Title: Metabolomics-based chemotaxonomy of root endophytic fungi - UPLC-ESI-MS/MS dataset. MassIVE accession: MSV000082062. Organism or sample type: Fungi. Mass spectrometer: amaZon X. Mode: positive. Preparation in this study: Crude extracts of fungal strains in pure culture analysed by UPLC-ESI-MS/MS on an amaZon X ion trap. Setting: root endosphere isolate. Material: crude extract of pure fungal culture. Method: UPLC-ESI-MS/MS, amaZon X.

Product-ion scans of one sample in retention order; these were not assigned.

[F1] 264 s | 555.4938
m/z	intensidade
333.0529	0.17
377.7429	0.12
379.1364	0.21
423.2060	0.26
467.1385	0.17
493.1743	0.18
511.1790	1.00
512.2926	0.16
513.1470	0.16
518.1803	0.12
534.1797	0.13
537.3090	0.12
537.9774	0.26
538.3077	0.18

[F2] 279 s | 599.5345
m/z	intensidade
216.0219	0.17
388.0030	0.19
388.9880	1.00
405.1394	0.16
449.0728	0.21
494.1783	0.19
511.1727	0.29
514.1160	0.15
519.5217	0.29
532.5224	0.19
555.1550	0.70
555.3318	0.37
556.2191	0.21
581.3306	0.17

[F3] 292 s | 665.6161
m/z	intensidade
215.0455	1.00
327.1182	0.48
339.1145	0.46
343.0723	0.72
343.9460	0.99
346.0704	0.55
450.4905	0.49
533.2585	0.46
559.0098	0.54
574.8932	0.51
576.7964	0.55
577.3029	0.60
603.1826	0.54
621.2396	0.94

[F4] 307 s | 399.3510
m/z	intensidade
214.0724	0.23
338.1146	0.73
339.1436	0.33
340.1257	0.16
348.0850	0.50
350.1081	0.34
354.0996	0.21
355.1516	0.44
366.0765	0.99
367.0683	0.24
368.0828	0.48
380.0831	1.00
381.1213	0.25
382.1256	0.44

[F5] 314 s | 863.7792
m/z	intensidade
398.0975	0.04
442.1196	1.00
443.1073	0.20
444.0928	0.09
458.1106	0.13

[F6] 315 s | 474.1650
m/z	intensidade
258.0912	0.16
305.9932	0.27
354.9998	0.12
372.0656	0.13
388.0521	0.13
426.0801	0.45
427.1056	0.16
428.1719	0.13
442.0674	0.18
456.0960	0.63
457.0547	0.21
465.2060	1.00
465.7050	0.57
466.1793	0.19

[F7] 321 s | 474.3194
m/z	intensidade
258.0515	0.22
288.0044	0.18
304.0301	0.13
306.0383	1.00
315.1637	0.14
355.0463	0.25
413.1115	0.12
426.1002	0.42
427.0784	0.12
442.0966	0.14
449.0035	0.12
456.1223	0.59
457.1470	0.17
458.1793	0.17

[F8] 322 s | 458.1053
m/z	intensidade
290.0539	0.95
302.0661	0.17
315.0974	0.25
385.1154	0.23
410.1342	0.26
413.1369	0.19
415.1799	0.67
416.1924	0.21
426.0392	0.22
428.1507	0.18
438.0884	0.28
439.1108	0.26
440.0937	1.00
441.1631	0.37

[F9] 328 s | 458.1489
m/z	intensidade
234.0235	0.09
246.0082	0.22
264.0383	1.00
265.0325	0.09
287.9779	0.06
290.0850	0.45
315.0787	0.26
410.1866	0.07
415.1986	0.10
426.0748	0.06
438.0226	0.16
439.1369	0.12
440.1450	0.40
441.1089	0.15

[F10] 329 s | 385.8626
m/z	intensidade
244.0964	0.06
350.1078	0.11
351.1099	0.05
368.0985	1.00
369.0752	0.20

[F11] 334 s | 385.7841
m/z	intensidade
230.0322	0.10
322.1013	0.09
332.0664	0.05
334.0826	0.05
338.0917	0.12
340.1142	0.08
350.1178	0.20
351.0140	0.10
352.1030	0.11
354.1172	0.14
366.1250	0.36
367.1296	0.10
368.0844	1.00
369.1082	0.08

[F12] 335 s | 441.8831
m/z	intensidade
245.0155	0.16
248.0736	0.09
308.9839	0.07
381.1302	0.11
394.1261	1.00
395.0827	0.43
396.0669	0.13
398.0952	0.09
408.1113	0.18
412.1592	0.14
422.0974	0.33
423.0391	0.23
424.1485	0.47
425.1754	0.21

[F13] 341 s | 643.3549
m/z	intensidade
203.0699	0.11
209.0795	0.05
321.9737	0.06
322.2060	0.06
323.1214	0.05
411.2377	1.00
412.2064	0.21
536.2523	0.07
624.1586	0.07
625.2780	0.32
626.2467	0.07

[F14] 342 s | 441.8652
m/z	intensidade
355.1193	0.10
380.0719	0.10
394.0955	1.00
395.1273	0.22
397.1101	0.19
398.1189	0.23
406.1324	0.16
408.0644	0.11
412.1466	0.14
422.1245	0.46
423.0891	0.33
424.1292	0.61
425.0668	0.18
432.2022	0.11

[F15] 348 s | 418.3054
m/z	intensidade
279.1387	0.25
297.1236	0.16
307.1079	0.22
323.1031	0.65
324.0565	0.18
325.0825	0.20
333.0634	0.18
339.1408	0.18
351.0655	0.27
368.1144	0.25
382.1376	0.18
383.1102	0.26
400.1099	1.00
401.0993	0.26

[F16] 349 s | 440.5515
m/z	intensidade
186.0127	0.31
219.0007	0.31
296.0918	0.27
311.1561	0.35
338.1390	0.26
339.1418	0.28
355.1101	0.71
367.1148	1.00
368.0647	0.26
379.0801	0.35
397.1574	0.50
412.1051	0.54
422.1206	0.50
423.1057	0.43

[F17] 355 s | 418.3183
m/z	intensidade
279.0728	0.12
307.0966	0.11
322.1057	0.14
323.1086	0.37
325.1348	0.20
339.1275	0.10
350.0988	0.20
351.0991	0.21
368.1139	0.32
369.0876	0.11
382.1730	0.19
383.1665	0.21
400.1247	1.00
401.1250	0.30

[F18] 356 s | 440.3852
m/z	intensidade
231.0043	0.19
232.0341	0.69
246.0364	0.24
258.0300	0.90
259.0135	0.16
271.0803	0.53
275.0461	0.22
276.0425	0.52
367.1173	0.60
394.0974	0.36
397.1123	0.23
412.0830	0.33
422.1169	1.00
423.1350	0.41

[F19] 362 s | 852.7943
m/z	intensidade
398.3415	0.25
399.3289	0.06
706.4479	1.00
707.3905	0.45
708.3873	0.13

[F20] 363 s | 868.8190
m/z	intensidade
380.3539	0.08
398.3218	0.68
399.3268	0.20
560.3803	0.06
706.4280	1.00
707.4080	0.54
708.3994	0.08
722.4318	0.93
723.3726	0.37
724.4421	0.13
850.4484	0.14
851.4799	0.07

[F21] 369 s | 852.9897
m/z	intensidade
398.3363	0.21
399.3019	0.07
706.4264	1.00
707.3911	0.43
708.4237	0.12

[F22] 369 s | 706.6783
m/z	intensidade
380.2791	0.05
398.3406	0.36
399.2775	0.10
560.3192	1.00
561.3533	0.34
562.3833	0.07

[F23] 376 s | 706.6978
m/z	intensidade
380.2248	0.04
398.3678	0.35
399.3083	0.10
560.3326	1.00
561.3195	0.33
562.3745	0.09
687.0339	0.08
688.0862	0.11
689.1442	0.09
689.9818	0.07

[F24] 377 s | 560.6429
m/z	intensidade
179.1325	0.11
380.2811	0.20
398.3094	1.00
399.3485	0.17
456.1321	0.10
499.0699	0.10
515.0767	0.09
524.1477	0.11
540.9122	0.11
541.1628	0.09
542.0549	0.28
542.4160	0.12
543.0828	0.26
544.1001	0.19

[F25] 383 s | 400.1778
m/z	intensidade
204.0496	0.14
205.0355	1.00
206.0368	0.09
217.0424	0.18
338.1132	0.06
340.1110	0.11
350.0380	0.14
366.1751	0.06
368.0898	0.28
369.0920	0.31
370.1443	0.15
381.0953	0.08
382.1059	0.39
383.1086	0.13

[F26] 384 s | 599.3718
m/z	intensidade
393.2456	0.24
441.1470	0.24
467.1521	0.23
537.8904	0.25
541.1425	0.98
552.1448	0.43
555.2102	1.00
564.0427	0.24
567.9645	0.30
569.0571	0.62
580.1376	0.83
581.0417	0.72
582.0615	0.89
583.0890	0.48

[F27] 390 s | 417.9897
m/z	intensidade
247.0938	0.11
266.0469	0.10
340.1149	0.13
350.1295	0.30
357.1407	0.09
358.1879	0.13
368.1016	0.39
369.1102	0.09
382.0894	0.35
386.1087	0.12
398.0813	0.19
399.1114	0.11
400.1022	1.00
401.1214	0.22

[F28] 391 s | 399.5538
m/z	intensidade
204.0257	0.12
205.0309	0.42
246.0172	0.17
339.0941	0.11
340.1425	0.22
350.0966	0.47
366.0777	0.14
368.1017	0.75
369.1421	1.00
370.0842	0.24
380.0971	0.19
381.1112	0.18
382.0948	0.48
383.0493	0.11

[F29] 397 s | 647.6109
m/z	intensidade
500.3502	0.07
557.2568	0.23
558.3458	0.13
575.3264	0.08
585.2881	0.11
586.1973	0.10
601.3124	0.14
603.2546	1.00
604.2759	0.35
611.2735	0.11
619.2628	0.13
620.3566	0.07
629.2860	0.82
630.2548	0.31

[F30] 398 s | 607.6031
m/z	intensidade
322.0244	0.06
476.2109	0.13
589.2793	1.00
590.2570	0.28
591.3091	0.05
